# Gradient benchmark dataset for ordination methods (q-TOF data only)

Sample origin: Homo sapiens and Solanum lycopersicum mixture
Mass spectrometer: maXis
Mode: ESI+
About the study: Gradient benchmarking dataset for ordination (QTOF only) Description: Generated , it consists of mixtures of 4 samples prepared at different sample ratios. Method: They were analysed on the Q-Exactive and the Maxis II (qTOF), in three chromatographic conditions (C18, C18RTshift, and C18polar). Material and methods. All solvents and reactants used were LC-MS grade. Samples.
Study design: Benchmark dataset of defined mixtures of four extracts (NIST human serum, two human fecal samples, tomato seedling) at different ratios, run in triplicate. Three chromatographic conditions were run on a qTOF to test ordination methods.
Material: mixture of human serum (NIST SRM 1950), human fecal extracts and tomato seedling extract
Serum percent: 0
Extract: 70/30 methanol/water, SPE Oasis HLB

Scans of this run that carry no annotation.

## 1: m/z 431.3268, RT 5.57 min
```
109.100 21
143.086 33
145.100 39
157.100 25
159.114 31
171.118 26
173.132 21
197.132 30
225.163 48
235.168 22
251.179 36
253.196 24
269.191 43
287.201 27
377.284 24
395.294 100
396.295 26
413.303 25
```

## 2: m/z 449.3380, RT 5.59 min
```
121.100 13
123.080 24
137.059 15
145.102 16
147.115 16
159.114 21
173.131 13
175.147 23
177.088 15
189.164 33
213.165 14
281.227 39
287.201 20
299.236 29
305.211 100
306.219 18
317.249 41
318.253 14
```

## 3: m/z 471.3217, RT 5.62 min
```
95.087 26
105.070 46
119.085 35
121.100 33
135.117 29
147.113 29
159.115 31
163.113 27
175.145 29
177.164 29
178.052 23
184.073 91
189.163 25
196.060 88
201.166 100
203.180 27
213.162 33
265.145 24
```

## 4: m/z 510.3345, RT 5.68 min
```
135.116 21
136.037 23
147.116 33
149.133 29
159.118 22
161.132 27
187.148 18
201.163 58
215.179 46
218.081 43
229.194 21
236.092 100
243.175 17
321.259 31
339.269 73
340.271 23
492.310 83
493.314 25
```

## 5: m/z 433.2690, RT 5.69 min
```
107.083 24
119.086 31
121.104 13
135.084 12
137.059 16
145.103 21
161.132 16
187.149 11
201.160 14
271.203 10
289.215 9
319.151 24
331.224 100
332.228 24
333.234 13
355.219 16
373.235 16
375.258 17
```

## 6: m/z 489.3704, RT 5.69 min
```
119.086 15
121.102 16
133.101 16
145.100 21
147.117 56
162.113 32
175.147 20
177.163 29
187.147 51
188.151 14
189.163 21
196.061 25
201.164 100
202.169 17
205.158 95
206.160 16
219.174 28
407.332 29
```

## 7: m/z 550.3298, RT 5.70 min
```
145.104 7
163.149 8
177.166 8
189.158 7
201.162 14
407.317 7
425.336 9
463.293 9
511.339 100
512.346 20
527.300 18
529.281 7
529.343 8
532.305 47
533.309 13
545.321 9
547.349 16
548.358 7
```

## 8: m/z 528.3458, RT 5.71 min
```
121.101 34
135.115 29
136.039 31
147.117 36
149.132 43
154.047 33
175.147 30
201.163 50
211.148 33
213.162 31
215.180 44
218.081 40
229.158 40
236.091 81
321.259 31
339.268 100
492.308 97
493.312 57
```

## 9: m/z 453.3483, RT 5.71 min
```
107.086 11
119.083 14
121.101 29
133.100 25
135.116 20
145.098 12
159.115 21
161.132 11
173.135 16
175.147 29
177.165 31
187.149 31
189.163 25
191.179 13
201.162 53
205.159 100
294.240 28
407.334 16
```

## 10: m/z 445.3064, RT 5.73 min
```
165.127 24
173.097 35
181.121 20
183.116 20
183.137 17
191.142 17
227.144 34
245.153 22
265.159 26
283.170 22
301.179 33
311.201 22
313.216 21
331.225 34
391.263 27
409.273 57
427.285 100
428.287 30
```

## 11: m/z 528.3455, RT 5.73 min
```
133.098 24
135.115 31
147.115 27
149.131 29
201.163 30
211.148 43
215.180 66
218.081 36
225.162 24
229.159 44
236.091 100
243.174 28
297.254 23
321.257 35
339.268 88
340.269 27
492.311 88
493.311 27
```

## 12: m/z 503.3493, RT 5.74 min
```
121.101 10
149.130 12
159.116 16
161.131 17
173.137 18
175.146 18
177.163 15
187.148 16
189.165 30
191.142 24
199.148 18
201.163 13
203.179 100
204.185 24
243.174 10
439.319 14
457.332 15
501.359 31
```

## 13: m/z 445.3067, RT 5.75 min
```
109.064 18
121.064 18
165.127 24
173.096 27
181.122 19
185.132 18
227.143 30
245.154 20
265.160 26
283.169 22
301.181 29
311.200 19
331.228 27
391.263 22
409.274 58
410.278 17
427.284 100
428.287 28
```

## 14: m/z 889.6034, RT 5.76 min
```
295.206 5
313.216 4
331.227 23
332.231 6
409.273 4
427.285 18
428.287 5
445.295 100
446.298 29
447.301 5
```

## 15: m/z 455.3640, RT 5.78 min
```
107.084 23
109.101 30
119.086 47
121.100 24
135.116 43
145.099 38
147.117 28
149.132 29
159.119 22
175.147 26
187.147 34
189.162 64
191.179 100
201.164 74
203.177 37
205.197 21
217.193 25
219.177 35
```

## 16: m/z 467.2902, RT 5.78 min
```
93.068 14
109.100 9
133.093 7
135.118 6
145.103 6
149.059 8
157.107 5
163.071 5
175.123 5
177.088 20
178.106 8
184.073 10
189.093 9
196.058 9
262.252 33
308.259 100
309.264 17
332.258 5
```

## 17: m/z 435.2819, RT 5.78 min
```
157.109 13
159.116 14
175.123 20
177.091 13
203.187 15
217.197 17
293.138 12
295.154 20
307.151 20
331.223 54
332.228 20
333.241 59
334.242 19
355.222 12
357.245 33
375.250 36
377.270 12
433.254 100
```

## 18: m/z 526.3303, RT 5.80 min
```
145.100 36
146.105 8
149.133 15
185.128 9
199.147 11
201.164 13
213.164 12
215.179 9
227.145 8
227.180 10
245.155 7
309.257 100
310.261 23
337.255 21
338.256 7
355.263 43
356.268 13
373.271 10
```

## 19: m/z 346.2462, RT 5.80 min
```
96.044 6
107.049 9
109.063 6
123.044 100
124.048 7
131.047 6
145.061 12
147.077 9
149.057 10
149.095 6
163.071 8
254.252 6
346.241 14
```

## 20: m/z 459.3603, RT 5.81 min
```
98.983 13
109.100 9
149.093 6
149.139 6
155.012 14
163.074 6
165.092 12
173.023 8
173.134 6
175.146 8
177.163 15
189.163 13
205.161 8
211.203 6
219.173 6
285.242 100
286.245 27
457.297 9
```

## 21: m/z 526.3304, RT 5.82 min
```
145.101 35
147.115 7
149.132 17
161.132 7
199.148 17
201.163 14
213.164 11
215.180 15
227.181 7
245.154 9
309.258 100
310.261 22
319.242 10
337.253 24
338.258 7
355.263 39
356.266 9
373.274 6
```

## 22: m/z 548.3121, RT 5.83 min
```
95.087 7
109.100 7
165.089 7
176.029 12
309.262 12
355.270 7
413.267 9
483.348 8
487.249 10
512.277 30
513.300 7
528.098 8
530.288 100
531.291 56
532.281 6
533.295 11
538.275 7
545.292 8
```

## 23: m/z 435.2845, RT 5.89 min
```
109.100 76
121.103 35
135.117 68
147.042 87
149.134 48
159.116 55
163.147 74
175.149 37
201.165 66
215.179 70
229.194 39
255.211 54
333.235 47
357.240 55
375.254 40
377.267 36
383.328 100
433.257 61
```

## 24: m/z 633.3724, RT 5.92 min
```
85.028 39
105.071 38
117.069 23
119.085 20
122.024 34
130.084 48
131.087 29
144.103 100
145.100 39
147.117 28
148.098 20
157.099 23
173.134 22
183.067 40
243.141 20
274.111 48
411.259 22
504.310 23
```

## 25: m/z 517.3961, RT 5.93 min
```
123.045 11
145.097 14
161.130 13
192.032 12
202.021 31
252.270 36
264.266 88
282.283 15
308.161 13
431.252 29
449.257 44
450.263 14
467.257 12
487.372 85
488.381 32
489.383 13
499.348 15
515.374 100
```

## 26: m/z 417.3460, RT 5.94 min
```
107.084 9
121.102 11
133.103 11
137.060 12
143.084 13
145.100 11
159.118 10
169.101 19
183.121 12
201.165 10
225.164 19
251.178 18
255.212 10
256.216 9
256.264 100
257.270 13
381.316 16
399.316 10
```

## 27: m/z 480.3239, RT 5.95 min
```
104.106 30
129.101 7
149.095 17
151.073 8
165.089 57
184.073 100
185.084 7
189.130 6
196.132 6
205.122 10
215.069 6
215.130 6
276.273 5
299.255 13
306.280 92
307.283 33
339.225 8
462.292 7
```

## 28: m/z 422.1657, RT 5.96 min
```
201.082 4
242.110 7
256.124 9
270.140 100
271.145 19
284.156 30
285.158 5
328.144 4
342.162 7
344.178 12
```

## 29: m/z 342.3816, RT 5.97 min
```
106.032 12
132.066 12
184.205 16
186.223 75
202.216 100
203.219 18
331.226 14
```

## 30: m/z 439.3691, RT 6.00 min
```
95.088 24
109.100 21
119.084 28
121.099 22
133.100 20
135.114 15
137.130 14
149.136 27
159.117 15
161.132 36
189.163 46
191.182 44
201.160 21
203.179 100
204.181 17
205.194 17
215.178 25
299.260 46
```
